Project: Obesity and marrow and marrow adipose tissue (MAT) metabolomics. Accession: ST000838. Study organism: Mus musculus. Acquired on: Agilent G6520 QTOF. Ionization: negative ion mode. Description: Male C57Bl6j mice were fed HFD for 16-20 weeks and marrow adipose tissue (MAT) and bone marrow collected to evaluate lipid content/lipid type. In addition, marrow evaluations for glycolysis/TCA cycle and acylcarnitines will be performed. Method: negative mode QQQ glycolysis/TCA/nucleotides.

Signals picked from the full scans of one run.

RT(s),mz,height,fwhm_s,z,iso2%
211,507.251,1.8e3,22,1,-
211,276.052,1.4e3,19,-,-
211,519.267,1.3e3,27,1,109
211,211.066,1.3e3,32,-,-
211,401.196,1.1e3,11,-,-
211,565.281,8.6e2,11,-,-
211,488.273,8.5e2,56,-,-
212,547.277,1.1e3,51,-,-
212,533.263,1.1e3,6,-,-
212,515.263,1.0e3,15,-,-
212,479.225,9.4e2,24,-,-
212,275.111,9.3e2,6,-,-
213,373.189,1.6e3,21,-,-
213,445.224,1.6e3,22,1,-
213,299.203,1.0e3,12,-,-
213,341.038,1.0e3,44,-,-
213,495.214,1.0e3,17,-,-
213,537.257,8.5e2,18,-,-
214,263.056,1.3e3,14,-,-
214,415.200,9.9e2,14,-,-
215,475.240,1.4e3,28,-,-
215,625.313,1.1e3,36,-,-
215,699.350,7.9e2,21,-,-
215,409.162,7.9e2,16,-,-
215,404.208,7.8e2,11,-,-
215,483.218,7.8e2,26,-,-
216,519.261,1.6e3,15,-,-
216,246.054,1.1e3,9,-,-
216,420.201,9.5e2,24,-,-
216,235.924,8.2e2,23,-,-
217,180.994,1.5e3,29,-,-
217,331.141,1.4e3,12,-,-
217,505.267,1.3e3,11,-,-
217,501.259,1.3e3,35,-,-
218,491.253,1.3e3,19,-,-
218,531.280,9.7e2,30,1,-
218,273.886,8.7e2,53,-,-
219,285.105,1.6e3,19,-,-
219,567.271,1.2e3,42,-,-
219,250.981,1.2e3,23,-,-
219,276.934,9.4e2,47,-,-
219,375.185,8.9e2,18,-,-
220,491.246,1.2e3,13,-,-
220,198.957,1.1e3,88,-,-
220,185.155,9.9e2,17,-,-
220,313.909,8.9e2,6,-,-
220,313.040,8.2e2,4,-,-
220,624.326,8.1e2,16,-,-
220,635.339,7.8e2,23,-,-
221,489.264,1.4e3,58,-,-
221,486.255,9.6e2,18,-,-
221,381.134,9.5e2,14,-,-
221,375.177,9.5e2,17,-,-
222,330.981,1.6e3,7,-,-
222,288.072,1.1e3,32,-,-
222,565.288,9.9e2,6,-,-
223,505.258,1.3e3,23,-,-
223,335.908,7.9e2,8,-,-
224,329.162,1.4e3,31,-,-
224,347.129,9.0e2,10,-,-
224,595.293,7.8e2,12,-,-
225,487.275,1.7e3,22,-,-
225,421.219,1.7e3,21,-,-
225,237.083,1.2e3,17,-,-
225,164.839,9.2e2,134,-,-
225,326.026,7.7e2,12,-,-
226,359.165,1.1e3,19,-,-
226,389.016,7.8e2,24,-,-
227,417.208,1.3e3,18,-,-
228,217.056,1.9e3,14,-,-
228,549.278,1.1e3,23,-,-
229,624.321,1.0e3,111,-,-
229,521.254,9.6e2,4,-,-
229,479.222,8.5e2,11,1,-
230,389.180,1.3e3,23,-,-
230,445.224,1.3e3,8,-,-
230,415.187,1.1e3,12,-,-
230,270.900,1.0e3,12,-,-
230,515.277,9.7e2,7,-,-
230,533.273,9.4e2,14,-,-
230,351.227,8.1e2,21,-,-
231,459.223,1.2e3,20,-,-
231,486.250,7.9e2,10,-,-
232,505.266,1.0e3,9,-,-
233,297.154,8.5e2,37,-,-
234,311.171,1.6e3,63,-,-
234,139.009,1.2e3,15,-,-
234,315.257,1.0e3,18,-,-
234,470.257,9.5e2,61,-,-
235,445.232,1.1e3,13,-,-
235,195.907,9.7e2,54,-,-
235,262.070,7.9e2,6,-,-
236,388.140,1.2e3,21,-,-
236,501.265,1.1e3,10,-,-
236,486.253,8.6e2,27,-,-
236,199.172,8.0e2,25,-,-
236,435.205,7.8e2,11,-,-
238,329.099,1.5e3,43,-,-
238,180.996,1.3e3,11,-,-
238,417.199,1.1e3,9,-,-
238,317.122,9.7e2,10,-,-
239,433.211,1.1e3,18,-,-
239,273.125,1.1e3,8,-,-
239,430.976,8.5e2,45,-,-
239,551.279,8.3e2,13,-,-
240,250.043,1.2e3,15,-,-
240,415.196,1.0e3,14,-,-
240,253.019,8.7e2,11,-,-
241,194.987,9.6e2,8,-,-
242,489.266,1.3e3,18,-,-
242,347.170,9.2e2,12,-,-
242,375.184,8.3e2,12,-,-
244,230.988,1.4e3,25,-,-
244,275.108,1.3e3,7,-,-
244,387.200,8.5e2,22,-,-
245,417.205,1.2e3,5,-,-
245,212.931,1.1e3,115,-,-
246,329.098,1.1e3,7,-,-
246,119.025,1.1e3,14,-,-
247,275.113,1.6e3,50,-,-
247,289.912,1.5e3,284,-,-
248,487.282,1.5e3,41,-,-
248,297.029,1.1e3,9,-,-
249,230.991,1.2e3,5,-,-
249,126.954,1.2e3,15,-,-
249,388.135,1.1e3,69,-,-
249,447.232,1.0e3,25,-,-
249,377.092,1.0e3,28,-,-
250,293.181,1.2e3,62,-,-
250,276.934,8.8e2,36,-,-
250,326.028,8.3e2,13,-,-
250,415.186,7.7e2,22,-,-
251,444.978,9.2e2,54,-,-
251,517.274,8.7e2,15,-,-
251,401.206,8.5e2,10,-,-
251,318.070,8.2e2,18,-,-
252,433.207,1.2e3,39,-,-
252,221.083,1.0e3,22,-,-
252,477.236,7.7e2,19,-,-
253,209.070,1.3e3,15,-,-
253,389.179,1.2e3,13,-,-
253,338.901,9.0e2,19,-,-
253,502.253,7.8e2,29,-,-
253,463.231,7.8e2,11,-,-
254,337.901,1.0e3,70,-,-
254,287.124,8.7e2,8,-,-
254,435.220,7.8e2,19,-,-
255,359.173,1.7e3,33,-,-
255,415.195,8.3e2,9,-,-
256,177.043,1.1e3,59,-,-
256,332.919,1.1e3,166,-,-
256,473.250,8.1e2,11,-,-
256,477.244,8.1e2,13,-,-
257,311.911,1.4e3,172,-,-
257,251.034,8.2e2,6,-,-
258,350.864,8.0e2,73,-,-
259,263.059,1.6e3,50,-,-
260,347.169,1.0e3,7,-,-
261,259.120,1.2e3,25,-,-
261,529.286,8.5e2,22,-,-
261,329.157,8.0e2,18,-,-
263,331.143,1.7e3,5,-,-
263,311.171,1.5e3,104,-,-
264,347.094,1.5e3,26,-,-
264,361.186,1.3e3,11,-,-
264,313.910,1.1e3,34,-,-
264,417.197,8.0e2,7,-,-
264,365.038,7.7e2,15,-,-
265,361.181,1.0e3,13,-,-
265,419.211,9.9e2,20,-,-
265,372.140,9.7e2,92,-,-
266,119.023,1.4e3,53,-,-
266,389.169,1.1e3,7,-,-
267,253.022,1.1e3,6,-,-
267,337.904,1.0e3,11,-,-
267,502.258,8.5e2,18,-,-
268,230.989,1.3e3,36,-,-
268,489.274,9.9e2,53,-,-
269,211.933,1.5e3,40,-,-
269,288.070,1.4e3,34,-,-
269,435.225,8.9e2,8,-,-
269,259.120,8.9e2,9,-,-
269,293.178,8.0e2,9,-,-
269,515.274,7.9e2,11,-,-
270,421.227,1.5e3,111,-,-
270,271.117,9.2e2,11,-,-
271,329.096,1.5e3,16,-,-
271,193.056,1.4e3,50,-,-
271,325.187,1.3e3,8,-,-
271,253.220,9.8e2,105,-,-
272,263.060,1.7e3,6,-,-
272,276.052,1.4e3,40,-,-
272,388.139,9.9e2,6,-,-
272,299.200,9.2e2,18,-,-
273,297.030,8.3e2,10,-,-
273,304.064,7.8e2,41,-,-
274,359.170,1.2e3,11,-,-
274,270.903,1.1e3,27,-,-
274,365.033,9.1e2,48,-,-
274,403.193,7.8e2,11,-,-
